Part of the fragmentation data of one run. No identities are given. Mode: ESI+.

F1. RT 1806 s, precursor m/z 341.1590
Top, 60-100%	72.991; 91.062; 99.001
Mid, 5-25%	54.958; 56.966; 71.077; 75.014; 81.014; 85.120; 95.108; 324.993
Low, 0-5%	67.026; 69.052; 83.015; 86.010; 97.027; 98.043; 109.097; 111.031; 113.082; 121.123; 123.079; 130.969; 135.142; 139.164; 147.113; 149.024; 173.062; 210.243; 225.009; 228.947; 250.110; 271.125; 285.187; 298.834; 323.175

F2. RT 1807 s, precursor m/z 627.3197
Top, 60-100%	341.359
High, 25-60%	81.012; 91.026; 95.117; 159.113; 545.255
Mid, 5-25%	79.020; 82.990; 85.054; 93.067; 97.125; 109.077; 119.034; 121.087; 149.075; 203.143; 221.150; 221.965; 223.015; 225.038; 226.018; 227.119; 239.035; 240.032; 241.035; 296.031; 296.955; 301.061; 323.051; 336.964; 343.159; 354.963; 404.899; 405.219; 407.114; 561.227

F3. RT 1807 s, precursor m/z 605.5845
Top, 60-100%	347.342; 571.578
High, 25-60%	299.220; 300.301; 346.391
Mid, 5-25%	262.225
Low, 0-5%	67.042; 69.046; 71.044; 72.073; 81.020; 81.968; 95.061; 96.068; 97.132; 98.116; 109.129; 111.121; 121.028; 123.106; 135.099; 149.059; 225.196; 226.196; 243.302; 244.205; 250.311; 255.265; 272.284; 273.305; 280.335; 345.950; 550.647; 570.586; 572.317; 588.658

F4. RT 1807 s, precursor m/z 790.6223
Top, 60-100%	184.014
Mid, 5-25%	185.048; 186.048
Low, 0-5%	124.934; 607.512; 731.495

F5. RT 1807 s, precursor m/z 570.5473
Top, 60-100%	71.059; 80.982; 95.038; 225.135; 272.277
High, 25-60%	67.051; 69.010; 83.096; 85.095; 97.102; 109.101; 111.113; 121.136; 123.108; 135.049
Mid, 5-25%	72.053; 73.059; 82.099; 87.096; 89.066; 93.056; 96.091; 107.055; 115.144; 125.137; 137.133; 139.085; 144.142; 149.125; 151.113; 158.166; 163.042; 172.143; 207.206; 299.207; 552.570

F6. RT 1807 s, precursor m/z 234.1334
Top, 60-100%	111.006; 154.948; 173.015; 217.158
High, 25-60%	147.008
Mid, 5-25%	44.953; 54.928; 57.018; 58.961; 67.052; 71.006; 83.037; 89.053; 98.927; 101.042; 129.146; 174.072; 178.054; 199.198; 205.936; 216.108
Low, 0-5%	85.014; 110.090; 131.070; 132.105; 136.126; 146.076; 158.153; 160.047; 175.962; 177.111; 179.994; 188.173; 192.067; 205.073; 219.001

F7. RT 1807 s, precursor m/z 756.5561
Top, 60-100%	184.124
High, 25-60%	185.025
Mid, 5-25%	186.019; 570.652
Low, 0-5%	86.062; 125.037; 572.499

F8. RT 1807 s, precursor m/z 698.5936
Top, 60-100%	425.339; 551.512
High, 25-60%	221.088; 239.156
Mid, 5-25%	66.952; 83.050; 85.094; 95.079; 109.081; 113.006; 149.068; 167.061; 224.958; 295.170; 299.051; 313.259; 369.215
Low, 0-5%	68.990; 73.057; 81.112; 90.974; 119.074; 123.016; 227.064; 238.272; 281.021; 355.070; 397.286; 411.187; 439.250; 453.318; 551.976; 552.584; 577.489; 625.548; 698.590

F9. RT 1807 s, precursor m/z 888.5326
Top, 60-100%	184.033; 427.352
Mid, 5-25%	86.042; 228.969; 426.965; 487.217; 569.349; 571.403; 705.742; 829.646
Low, 0-5%	109.046; 159.045; 184.906; 242.031; 267.909; 281.110; 283.864; 285.814; 296.971; 303.209; 396.409; 405.087; 489.528; 502.239; 502.549; 512.397; 524.709; 558.368; 571.095; 606.253; 606.594; 613.318; 628.579; 632.453; 695.490; 705.409

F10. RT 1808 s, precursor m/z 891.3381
Top, 60-100%	184.017
High, 25-60%	428.117; 428.461; 429.521; 430.223; 619.264; 623.635; 806.510; 874.290
Mid, 5-25%	86.028; 147.082; 306.035; 325.009; 363.137; 392.481; 427.514; 492.179; 504.435; 505.422; 519.151; 537.798; 542.013; 551.447; 570.385; 570.976; 571.493; 572.313; 641.428; 673.000; 747.525; 749.624; 753.959; 806.880; 807.728; 848.358; 874.817

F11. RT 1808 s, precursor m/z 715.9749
Top, 60-100%	383.820; 467.860; 509.947
High, 25-60%	425.952; 482.853; 513.890; 541.904; 577.828; 605.038
Mid, 5-25%	355.888; 371.855; 382.773; 397.775; 398.884; 399.708; 423.850; 424.723; 425.307; 429.449; 439.700; 440.787; 441.733; 455.680; 464.724; 466.943; 481.883; 483.984; 494.656; 514.905; 535.864; 537.031; 562.775; 563.857; 578.223; 590.768; 591.085

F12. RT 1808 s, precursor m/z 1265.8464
Top, 60-100%	264.200
High, 25-60%	632.755
Mid, 5-25%	166.888; 263.788; 282.247; 483.368; 603.737; 690.679; 743.854; 1247.559
Low, 0-5%	238.021; 254.150; 265.945; 285.074; 291.910; 504.162; 570.340; 578.252; 606.017; 614.699; 621.838; 633.411; 653.704; 665.210; 672.859; 695.724; 721.311; 744.436; 749.564; 755.468; 777.613; 794.729; 822.875; 842.399; 947.864; 1017.607

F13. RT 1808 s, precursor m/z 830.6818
Top, 60-100%	184.061
High, 25-60%	647.518
Mid, 5-25%	146.990; 185.093; 625.558; 771.494
Low, 0-5%	70.993; 125.057; 185.860; 570.619; 646.522

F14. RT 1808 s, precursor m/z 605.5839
Top, 60-100%	495.327
High, 25-60%	439.205; 551.397
Mid, 5-25%	299.262; 300.252; 301.288; 346.277; 347.312; 348.312; 383.102; 572.591
Low, 0-5%	69.041; 81.035; 83.112; 94.990; 110.982; 263.274; 273.338; 439.791; 550.944; 570.643; 589.647

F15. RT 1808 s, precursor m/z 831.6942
Top, 60-100%	184.101
High, 25-60%	648.570
Mid, 5-25%	86.014; 147.002; 184.929; 772.503
Low, 0-5%	95.090; 104.127; 124.906; 186.008; 626.191; 626.616; 647.482; 772.906

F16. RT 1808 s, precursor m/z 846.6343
Top, 60-100%	184.069; 787.574
High, 25-60%	663.633
Mid, 5-25%	86.104; 146.914; 641.616
Low, 0-5%	70.991; 80.999; 85.051; 107.078; 109.021; 124.947; 162.885; 166.793; 184.955; 221.013; 253.073; 282.900; 298.954; 421.025; 472.185; 503.889; 518.023; 552.450; 577.633; 600.508; 604.539; 639.619; 664.348; 702.710; 778.628; 785.497; 788.020; 799.376; 828.348; 828.679

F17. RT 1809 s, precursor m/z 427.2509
Top, 60-100%	203.106
High, 25-60%	139.148; 185.087
Mid, 5-25%	57.035; 71.086; 121.160
Low, 0-5%	81.078; 95.131; 97.125; 149.114; 157.122; 167.072; 205.104; 229.007

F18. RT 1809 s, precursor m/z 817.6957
Top, 60-100%	184.163
Mid, 5-25%	86.034; 185.166; 186.008; 634.520; 758.608
Low, 0-5%	125.061; 146.968; 187.116

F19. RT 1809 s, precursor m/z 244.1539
Top, 60-100%	54.938; 83.114
High, 25-60%	159.956
Mid, 5-25%	57.034; 73.026; 84.903; 112.031; 129.960; 169.952; 187.981; 197.995; 216.005; 226.153
Low, 0-5%	69.001; 93.076; 102.973; 107.071; 111.087; 113.893; 115.873; 117.079; 121.083; 122.920; 124.991; 131.992; 141.155; 142.006; 145.867; 149.198; 155.051; 157.944; 162.001; 163.186; 202.153; 213.901; 233.904

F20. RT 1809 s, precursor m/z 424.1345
Top, 60-100%	99.022
Mid, 5-25%	56.931; 71.085; 85.082; 89.068; 96.943; 101.004; 123.061; 133.154; 142.006; 239.106; 285.042; 353.921; 368.139; 381.938
Low, 0-5%	59.006; 70.041; 80.988; 94.957; 111.069; 143.082; 156.942; 160.089; 177.034; 181.057; 201.946; 210.112; 291.304; 298.224; 300.282; 351.757; 355.832; 364.197; 371.210; 384.711; 406.353

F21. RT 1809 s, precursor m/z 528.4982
Top, 60-100%	102.106
Mid, 5-25%	85.084; 104.120; 184.056
Low, 0-5%	68.976; 71.090; 74.071; 83.034; 86.008; 88.932; 100.115; 101.097; 111.097; 129.007; 146.999; 245.225; 258.096; 283.180; 510.344

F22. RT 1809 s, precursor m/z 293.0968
Top, 60-100%	101.066; 123.023
High, 25-60%	149.019
Mid, 5-25%	56.971; 58.923; 71.049; 81.065; 95.102; 104.972; 109.092; 121.125; 160.896; 162.966; 181.018; 191.064; 196.937; 208.982; 233.166; 236.880
Low, 0-5%	54.981; 97.038; 102.098; 107.147; 111.030; 113.009; 131.067; 135.079; 137.010; 144.968; 158.845; 193.020; 215.184; 223.261; 249.216; 257.013; 275.172

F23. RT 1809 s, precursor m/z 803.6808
Top, 60-100%	184.104
High, 25-60%	623.694
Mid, 5-25%	86.096; 185.060; 186.143; 282.314; 300.266; 605.617; 622.622; 641.740
Low, 0-5%	104.086; 125.082; 186.925; 264.130; 265.156; 283.290; 301.375; 318.306; 319.320; 340.294; 620.483; 640.641; 744.623; 760.769

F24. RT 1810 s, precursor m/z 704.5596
Top, 60-100%	184.064
Mid, 5-25%	185.062; 313.244; 392.306
Low, 0-5%	86.055; 124.995; 294.274

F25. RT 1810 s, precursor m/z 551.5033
Top, 60-100%	80.991; 82.989; 95.082; 240.210; 497.299
High, 25-60%	69.052; 72.104; 82.054; 84.030; 96.068; 97.054; 109.061; 110.054; 123.110; 221.155; 226.965; 239.212; 296.237; 441.292
Mid, 5-25%	66.976; 67.943; 124.066; 137.117; 151.028; 167.029; 222.184; 223.123; 224.037; 224.930; 240.967; 297.372; 313.226; 372.026; 385.982; 440.099; 496.238

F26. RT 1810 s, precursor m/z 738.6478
Top, 60-100%	184.091
Mid, 5-25%	185.067; 186.139; 599.607
Low, 0-5%	85.993; 94.961; 97.110; 104.021; 125.094; 157.078; 203.035; 313.374; 493.939; 535.507; 535.884; 555.371; 557.605; 611.632; 681.301; 681.608; 722.783

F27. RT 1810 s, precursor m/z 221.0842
Top, 60-100%	148.951
Mid, 5-25%	56.896; 73.017; 75.022; 91.000; 93.087; 121.058; 208.981
Low, 0-5%	44.940; 54.989; 59.052; 62.960; 66.986; 68.969; 74.073; 81.079; 83.039; 92.030; 95.106; 97.135; 98.997; 107.073; 109.015; 111.109; 123.116; 125.047; 135.122; 139.001; 158.989; 162.986; 167.114; 176.905; 181.013; 195.116; 205.013; 207.000

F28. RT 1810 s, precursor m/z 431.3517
Top, 60-100%	167.006
High, 25-60%	207.158; 360.959
Mid, 5-25%	57.038; 68.976; 71.032; 72.977; 80.972; 83.035; 85.016; 91.051; 109.115; 110.979; 123.152; 133.117; 149.018; 151.103; 165.035; 166.179; 176.986; 179.033; 181.115; 188.953; 191.158; 193.012; 203.105; 217.151; 221.200; 285.261; 319.211; 343.213; 359.114; 375.320; 385.223; 389.371; 413.243

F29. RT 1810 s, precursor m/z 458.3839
Top, 60-100%	127.027
High, 25-60%	199.127; 203.037; 308.351
Mid, 5-25%	74.108; 84.998; 89.033; 109.084; 133.065; 143.132; 148.860; 153.088; 177.001; 180.938; 308.036; 315.042; 387.074; 399.114; 423.332; 440.420
Low, 0-5%	71.088; 121.107; 139.160; 151.095; 174.823; 184.963; 231.882; 301.223; 345.395; 356.876; 358.721; 363.320; 387.375; 402.174; 405.179; 441.274

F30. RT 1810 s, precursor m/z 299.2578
Top, 60-100%	56.931
High, 25-60%	57.992; 69.016; 71.091; 81.052; 86.045; 95.022; 109.061; 111.123; 282.024
Mid, 5-25%	61.950; 71.982; 82.050; 82.988; 84.029; 89.097; 97.126; 110.028; 112.990; 120.980; 125.036; 142.131; 145.085; 149.130; 176.156; 177.015; 197.071; 216.204; 223.023; 226.242; 239.893; 240.216; 244.217; 254.235; 258.132; 283.290

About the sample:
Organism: Homo sapiens
Instrument: Orbitrap Eclipse
Preparation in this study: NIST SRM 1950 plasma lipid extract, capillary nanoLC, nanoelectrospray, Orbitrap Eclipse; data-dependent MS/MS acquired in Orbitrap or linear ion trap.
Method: MS/MS in quadrupole linear ion trap
Material: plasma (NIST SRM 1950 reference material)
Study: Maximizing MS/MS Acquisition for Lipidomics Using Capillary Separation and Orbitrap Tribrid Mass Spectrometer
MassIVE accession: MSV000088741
